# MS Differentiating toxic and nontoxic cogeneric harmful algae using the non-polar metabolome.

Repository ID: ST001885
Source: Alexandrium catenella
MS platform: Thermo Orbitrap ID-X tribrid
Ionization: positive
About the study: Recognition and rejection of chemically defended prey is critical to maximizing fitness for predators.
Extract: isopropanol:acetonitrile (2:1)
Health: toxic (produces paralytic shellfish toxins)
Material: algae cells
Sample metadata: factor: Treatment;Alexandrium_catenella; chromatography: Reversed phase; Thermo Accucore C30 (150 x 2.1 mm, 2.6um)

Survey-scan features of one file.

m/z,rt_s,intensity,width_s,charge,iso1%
964.723,146,5.1e5,3,-,-
638.442,146,5.0e5,6,-,-
702.552,146,4.8e5,3,1,44
778.503,146,4.4e5,3,1,47
900.598,147,1.4e6,3,1,86
538.431,147,1.3e6,3,1,24
1002.680,147,1.1e6,3,1,61
714.605,147,7.5e5,6,1,36
347.316,147,7.1e5,3,-,-
774.552,147,6.6e5,3,1,54
656.226,147,4.7e5,3,-,-
879.554,147,4.6e5,3,1,69
1017.699,147,4.5e5,2,-,-
915.575,147,4.2e5,3,1,65
800.567,148,2.9e6,3,1,56
642.515,148,1.1e6,3,1,33
430.353,148,6.0e5,3,-,-
650.463,148,4.8e5,3,-,-
926.636,148,8.6e5,4,1,76
915.596,148,4.7e5,3,1,53
598.489,149,1.3e6,3,1,26
696.526,149,9.3e5,4,1,50
866.578,149,8.0e5,3,1,60
494.405,149,8.0e5,3,1,30
798.479,149,4.7e5,4,1,66
904.594,149,4.2e6,9,1,62
664.478,149,2.8e6,3,1,34
902.395,149,1.3e6,3,1,51
930.426,149,1.1e6,2,1,52
883.570,149,8.7e5,4,-,-
746.521,149,8.4e5,4,1,48
906.645,149,8.2e5,3,1,65
878.614,149,7.9e5,3,1,62
972.473,149,7.6e5,3,1,49
688.494,149,5.4e5,3,1,30
986.489,149,4.3e5,3,1,57
564.447,149,4.0e5,6,-,-
887.586,150,2.1e6,4,-,-
554.463,150,1.5e6,3,1,30
764.487,150,1.0e6,3,1,54
